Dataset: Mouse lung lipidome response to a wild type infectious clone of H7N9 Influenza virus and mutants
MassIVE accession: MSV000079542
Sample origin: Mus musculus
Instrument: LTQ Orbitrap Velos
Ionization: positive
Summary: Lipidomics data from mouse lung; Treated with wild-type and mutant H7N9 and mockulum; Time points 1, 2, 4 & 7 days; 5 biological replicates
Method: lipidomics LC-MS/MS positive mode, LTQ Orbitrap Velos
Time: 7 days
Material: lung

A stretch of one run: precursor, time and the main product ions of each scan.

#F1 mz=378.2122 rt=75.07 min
97.1019	20
99.1021	11
100.0983	12
115.0984	16
123.1326	19
248.1971	12
315.2650	9
318.2545	18
320.2347	9
333.0661	11
343.2940	19
359.4057	21
360.3746	100
361.2447	54

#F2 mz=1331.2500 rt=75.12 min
381.4304	5
463.4864	6
481.5869	7
613.6760	5
681.7053	6
755.9180	6
849.8328	6
954.0052	7
1158.2043	9
1164.2786	5
1232.3616	6
1296.2845	6
1313.3677	20
1314.2711	100

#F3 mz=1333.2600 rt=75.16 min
341.3335	3
355.3716	3
410.2703	3
825.6339	5
955.8853	4
1165.4425	3
1206.2061	5
1234.2433	4
1273.3602	4
1275.4230	3
1314.5681	9
1315.4326	22
1316.3245	100
1317.0726	7

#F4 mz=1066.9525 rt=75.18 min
347.3939	7
405.4566	7
537.6086	6
555.6428	7
603.7828	13
793.8002	54
966.3176	5
1007.1492	5
1009.2172	9
1021.8091	5
1048.6622	28
1049.5011	59
1050.1183	100
1051.0771	8

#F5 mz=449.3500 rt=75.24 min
86.0802	10
99.0832	21
100.1019	14
141.0559	86
142.1087	59
143.1145	17
289.1402	42
290.2024	100
291.1512	97
308.1989	26
309.2421	31
389.3897	8
431.3789	61
432.3279	7

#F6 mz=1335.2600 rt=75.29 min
409.4559	7
491.5907	7
672.7574	9
734.9919	7
988.9640	7
1093.2961	9
1235.7933	6
1272.5323	8
1275.3662	15
1289.6415	7
1291.5996	9
1316.5569	13
1317.4202	47
1318.4263	100

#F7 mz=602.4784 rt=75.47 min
156.0850	39
339.3768	8
414.1741	11
503.4631	15
528.4475	9
539.6543	9
542.4565	24
543.5160	12
544.5860	8
566.5131	8
567.5906	17
583.7545	12
584.5521	100
585.5054	63

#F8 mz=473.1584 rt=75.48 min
100.1124	4
103.0754	5
116.9682	19
134.9785	3
195.0360	100
237.0829	38
361.1570	5
417.2192	9

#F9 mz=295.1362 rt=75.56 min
123.0904	8
137.0987	5
149.0973	6
165.1017	6
177.1190	6
179.1170	7
207.1964	6
235.1818	14
237.0909	43
249.2175	7
253.1396	8
259.3167	10
276.2185	5
277.2257	100

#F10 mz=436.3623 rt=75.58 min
100.0853	76
322.9084	6
324.0645	4
324.9156	5
337.2851	3
373.1855	3
376.3378	3
377.1807	2
391.2615	100
401.2010	2
417.4442	3
418.3328	21
419.3601	12

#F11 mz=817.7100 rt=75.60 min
183.9907	100
184.9848	15
185.9571	7
677.6569	3
757.0624	4
757.8195	3
758.7207	2
759.8820	2
774.0201	2
775.8436	3
781.7864	4
799.1543	5
799.8031	38
800.8804	6

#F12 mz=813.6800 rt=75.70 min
184.0129	100
628.5785	11
753.7795	2
795.7473	33
796.6731	4

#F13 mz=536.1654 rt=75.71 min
100.1123	13
149.0450	59
167.0555	12
221.0847	11
223.0638	10
281.0515	81
299.0622	100
326.9662	8
341.0179	10
344.9767	28
359.0290	14
415.0372	40
417.8578	16
476.8708	10

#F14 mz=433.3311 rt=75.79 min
85.1075	32
99.0872	15
127.0595	61
141.0735	66
148.9684	17
210.9723	5
275.0691	100
289.0617	95
293.1241	25
307.1730	21
318.8872	5
320.8783	40
322.8755	34
415.2932	17

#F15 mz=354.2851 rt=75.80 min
103.0458	100
175.0794	70
336.3670	8
337.2386	28

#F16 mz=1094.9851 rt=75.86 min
537.4741	8
603.7275	3
617.6881	3
631.6735	8
645.6494	6
657.5590	3
697.6021	3
793.8799	23
821.9340	30
1035.5770	3
1076.3707	14
1077.1433	31
1078.0710	100
1078.8700	4

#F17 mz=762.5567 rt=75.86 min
100.1122	70
124.9998	3
184.0733	100
185.0772	3
495.2663	7
551.3282	11
607.3908	6

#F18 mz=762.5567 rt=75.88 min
183.9752	30
607.4696	9
663.4524	100
664.3789	3
744.7263	8
745.6793	6

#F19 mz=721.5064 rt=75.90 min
100.1124	10
124.9993	4
142.0176	3
146.0593	3
176.9821	3
184.0733	100
185.0773	18
243.2411	3
243.2502	3
555.1767	3
608.8574	3

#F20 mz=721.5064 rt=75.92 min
184.0126	54
184.9724	13
533.4607	10
622.5415	10
645.4062	9
647.3547	10
661.4287	63
663.5665	15
675.7305	11
685.6085	19
702.7389	11
703.6283	100
704.3213	34
704.9938	11

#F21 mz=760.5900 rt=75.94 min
184.0125	100
184.8873	4
280.9642	26
281.9896	14
282.9929	17
429.1375	9
430.1263	8
431.1275	12
503.1747	11
504.1249	10
505.1062	34
506.1824	6
742.7217	28
743.5618	10

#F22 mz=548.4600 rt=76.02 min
95.0859	3
97.1012	3
99.0447	3
100.1122	100
101.1157	13
109.1013	4
123.0792	2
123.1170	4
184.8865	2
306.1418	4
379.1143	2
416.1628	2
437.8515	2
543.2711	2

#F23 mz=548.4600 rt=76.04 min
306.2106	9
418.2105	15
448.4419	21
449.3949	65
474.7958	10
475.5062	13
485.4494	9
488.3705	25
490.3899	11
503.5086	11
512.6960	13
529.6165	11
530.5349	100
531.4066	58

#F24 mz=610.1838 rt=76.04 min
100.1122	8
149.0449	17
221.0843	29
239.0950	13
266.9991	6
281.0514	16
283.2634	5
285.0098	33
299.0619	20
344.9771	6
355.0700	100
400.9848	13
415.0371	9
418.9952	8

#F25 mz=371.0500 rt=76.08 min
106.0864	3
116.9682	14
159.0148	2
192.8978	2
195.0361	100
268.9500	8
310.9972	10
329.0077	11
353.0441	5
371.0547	6

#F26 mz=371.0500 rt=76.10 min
100.0709	6
128.9974	19
146.9717	20
194.9586	22
241.0840	19
258.2497	5
259.1320	73
294.9571	10
311.0720	15
328.9566	100
352.2455	10
353.1488	40
354.2227	9
355.0530	43

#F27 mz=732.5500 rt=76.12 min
183.9838	100
465.5249	2
672.5239	4
697.5585	2
713.8193	2
714.6249	25
715.6439	17

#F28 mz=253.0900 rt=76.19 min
111.1385	4
123.1630	3
165.1417	3
168.9195	7
181.1252	3
193.0061	13
195.0268	17
197.1996	3
207.2031	5
211.0113	100
217.1523	11
225.1357	3
235.2062	57
236.0510	4

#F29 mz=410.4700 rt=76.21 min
100.1081	24
164.1191	5
217.0644	12
311.2558	13
350.3428	25
351.3288	8
352.3506	9
365.3928	12
368.3518	6
369.2017	10
374.3870	11
375.3985	8
392.4178	100
393.3200	49

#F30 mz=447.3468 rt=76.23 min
85.0991	16
141.0695	63
149.0620	6
289.0521	100
307.1530	27
